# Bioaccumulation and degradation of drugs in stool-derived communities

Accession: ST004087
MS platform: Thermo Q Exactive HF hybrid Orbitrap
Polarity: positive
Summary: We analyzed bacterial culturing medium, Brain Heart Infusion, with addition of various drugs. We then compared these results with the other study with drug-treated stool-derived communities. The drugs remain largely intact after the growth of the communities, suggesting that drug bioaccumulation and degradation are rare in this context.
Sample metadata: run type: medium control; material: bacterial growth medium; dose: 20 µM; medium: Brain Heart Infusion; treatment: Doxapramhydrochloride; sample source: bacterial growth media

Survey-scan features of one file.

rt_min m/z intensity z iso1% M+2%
2.90 225.1236 7.0e5 - - -
2.90 406.1822 6.8e5 - - -
2.90 489.2308 6.7e5 - - -
2.90 257.1609 6.3e5 - - -
2.90 295.0961 5.9e5 - - -
2.90 263.6349 5.5e5 - - -
2.90 700.3265 5.4e5 - - -
2.90 725.3591 5.3e5 - - -
2.90 370.1724 5.3e5 - - -
2.90 323.1450 5.0e5 - - -
2.90 363.2010 4.8e5 - - -
2.90 306.6898 4.8e5 - - -
2.90 346.2091 4.6e5 - - -
2.90 240.0973 4.2e5 - - -
2.90 437.2144 3.4e5 - - -
2.90 728.6955 3.4e5 3 133 -
2.90 328.1063 3.5e6 - - -
2.90 646.6620 3.2e6 3 95 -
2.90 163.0715 3.2e6 - - -
2.90 373.1720 3.0e6 1 16 -
2.90 74.0242 2.4e6 - - -
2.90 545.2564 1.0e6 - - -
2.90 368.6976 9.3e5 - - -
2.90 485.7722 9.1e5 2 36 -
2.90 339.1401 7.1e5 - - -
2.90 522.2667 6.4e5 - - -
2.90 581.8155 5.3e5 - - -
2.90 275.1351 5.0e5 - - -
2.90 350.1560 4.7e5 - - -
2.90 365.1829 4.1e5 - - -
2.90 597.8090 3.6e5 - - -
2.91 310.1763 3.5e6 1 17 -
2.91 178.0711 3.4e6 - - -
2.91 259.1402 3.1e6 1 12 -
2.91 204.0981 2.5e6 - - -
2.91 405.7112 1.2e6 2 38 -
2.91 208.0817 9.4e5 - - -
2.91 222.0974 8.8e5 - - -
2.91 411.1614 8.0e5 - - -
2.91 523.2250 6.5e5 - - -
2.91 304.6518 6.2e5 - - -
2.91 401.7270 5.3e5 - - -
2.91 544.7728 5.2e5 - - -
2.91 132.0657 4.6e5 - - -
2.92 157.1085 4.7e6 - - -
2.92 295.1138 4.0e6 1 14 -
2.92 282.1186 3.5e6 - - -
2.92 305.1456 3.5e6 - - -
2.92 324.0594 3.4e6 - - -
2.92 133.5844 2.6e6 - - -
2.92 250.0923 2.2e6 - - -
2.92 220.0817 2.0e6 - - -
2.92 274.1036 1.7e6 - - -
2.92 192.0868 1.5e6 - - -
2.92 259.0926 1.5e6 - - -
2.92 112.0509 1.1e6 - - -
2.92 561.2516 1.0e6 1 24 -
2.92 378.1509 7.9e5 - - -
2.92 344.2004 7.4e5 - - -
2.92 555.2048 7.0e5 - - -
2.92 389.2150 6.3e5 - - -
2.92 283.1526 6.1e5 - - -
2.92 556.2994 5.9e5 2 61 -
2.92 546.2878 5.3e5 - - -
2.92 388.1831 5.2e5 - - -
2.92 317.1456 5.1e5 - - -
2.92 390.9205 5.1e5 - - -
2.92 590.2975 5.0e5 2 59 -
2.92 886.4157 4.6e5 - - -
2.92 470.2494 4.1e5 - - -
2.92 666.6627 4.0e5 3 149 -
2.92 381.1506 4.0e5 - - -
2.92 396.1616 3.7e5 - - -
2.92 279.1981 3.6e5 - - -
2.92 432.2586 3.6e5 - - -
2.92 449.1882 3.5e5 - - -
2.92 253.1297 4.2e6 1 12 -
2.92 143.1055 3.8e6 - - -
2.92 303.2028 3.3e6 1 13 -
2.92 136.5896 2.7e6 - - -
2.92 262.1036 2.5e6 - - -
2.92 161.1286 2.1e6 - - -
2.92 238.0923 1.8e6 - - -
2.92 646.3236 1.8e6 - - -
2.92 231.0977 1.4e6 - - -
2.92 313.1747 1.4e6 - - -
2.92 381.7110 1.1e6 2 44 -
2.92 309.1294 1.1e6 - - -
2.92 292.1029 1.0e6 - - -
2.92 249.1453 9.7e5 - - -
2.92 408.2094 9.5e5 1 32 -
2.92 253.0856 9.1e5 - - -
2.92 435.1726 8.3e5 - - -
2.92 264.1192 7.5e5 - - -
2.92 347.1562 7.2e5 - - -
2.92 172.1081 6.0e5 - - -
2.92 353.1558 5.6e5 - - -
2.92 143.6074 5.6e5 - - -
2.92 389.1667 5.5e5 - - -
2.92 265.1949 5.4e5 - - -
2.92 392.1665 5.2e5 - - -
2.92 322.1801 5.1e5 - - -
2.92 324.1844 4.9e5 - - -
2.92 277.6561 4.7e5 - - -
2.92 414.1276 4.4e5 - - -
2.92 445.2766 4.1e5 - - -
2.92 762.4144 4.0e5 - - -
2.92 484.2515 3.7e5 - - -
2.92 197.0923 3.6e5 - - -
2.92 395.2042 3.6e5 - - -
2.92 222.6447 3.5e5 - - -
2.93 364.0655 3.8e6 - - -
2.93 285.2035 2.3e6 - - -
2.93 361.2198 1.2e6 - - -
2.93 361.2082 9.3e5 - - -
2.93 404.2505 8.8e5 - - -
2.93 152.0567 6.9e5 - - -
2.93 400.7192 6.9e5 - - -
2.93 251.1917 6.8e5 - - -
2.93 481.1602 6.5e5 - - -
2.93 436.2403 6.5e5 - - -
2.93 334.1799 5.4e5 - - -
2.93 476.2711 4.6e5 - - -
2.93 342.1774 4.4e5 - - -
2.94 272.1718 4.3e6 1 13 -
2.94 446.2609 3.5e6 1 15 -
2.94 476.1992 3.4e6 - - -
2.94 234.1085 3.4e6 - - -
2.94 157.0744 3.1e6 - - -
2.94 589.3100 1.3e6 2 63 -
2.94 95.0608 1.1e6 - - -
2.94 93.0451 8.8e5 - - -
2.94 408.2345 8.6e5 - - -
2.94 83.0608 8.0e5 - - -
2.94 432.2443 7.7e5 - - -
2.94 265.2388 6.0e5 - - -
2.94 167.0897 4.7e5 - - -
2.94 446.7351 4.6e5 - - -
2.95 400.2305 1.6e6 - - -
2.95 675.2837 1.4e6 1 32 -
2.95 260.1719 1.4e6 - - -
2.95 193.0819 1.1e6 - - -
2.95 414.2459 1.1e6 - - -
2.95 290.2075 9.0e5 - - -
2.95 695.6740 9.0e5 3 141 -
2.95 175.7698 6.5e5 - - -
2.95 272.1899 5.5e5 - - -
2.95 440.2381 5.1e5 2 72 -
2.95 321.2214 4.7e5 - - -
2.95 207.6269 4.3e5 - - -
2.95 448.2766 4.2e5 - - -
2.95 158.0925 3.7e6 - - -
2.95 336.1402 1.6e6 - - -
2.95 252.1344 1.4e6 - - -
2.95 416.2620 1.1e6 - - -
2.95 315.2027 1.1e6 - - -
2.95 261.1194 9.9e5 - - -
2.95 181.1566 8.0e5 - - -
2.95 388.2305 7.2e5 - - -
2.96 457.2768 2.9e6 1 19 -
2.96 257.1973 2.1e6 - - -
2.96 257.1245 2.1e6 - - -
2.96 675.3305 1.5e6 - - -
2.96 582.8031 1.4e6 - - -
2.96 322.7082 1.3e6 - - -
2.96 315.7131 1.1e6 - - -
2.96 582.3018 1.1e6 - - -
2.96 241.1294 9.7e5 - - -
2.96 574.8069 9.7e5 2 47 -
2.96 258.1871 9.7e5 - - -
2.96 112.0872 9.3e5 - - -
2.96 440.2137 9.2e5 - - -
2.96 669.8536 8.3e5 - - -
2.96 517.2735 7.6e5 - - -
2.96 275.1790 7.3e5 - - -
2.96 597.3073 4.1e5 - - -
2.96 293.2183 3.1e6 - - -
2.96 263.0875 2.9e6 - - -
2.96 138.1366 2.7e6 - - -
2.96 372.2243 2.5e6 - - -
2.96 577.2470 2.5e6 - - -
2.96 317.1933 1.9e6 - - -
2.96 92.1314 1.6e6 - - -
2.96 360.2243 1.6e6 - - -
2.96 611.3047 1.3e6 - - -
2.96 112.0759 1.2e6 - - -
2.96 174.1349 1.2e6 3 54 -
2.96 191.0663 1.2e6 - - -
2.96 101.1076 1.2e6 - - -
2.96 438.7360 1.0e6 2 46 -
2.96 74.0244 6.8e5 - - -
2.96 111.0919 5.4e5 - - -
2.96 108.0559 5.1e5 - - -
2.97 396.2368 3.5e6 2 30 -
2.97 490.2145 3.1e6 1 27 -
2.97 257.2336 3.0e6 - - -
2.97 313.1871 1.6e6 - - -
2.97 147.6139 1.1e6 - - -
2.97 431.2614 9.6e5 - - -
2.97 102.0916 8.7e5 - - -
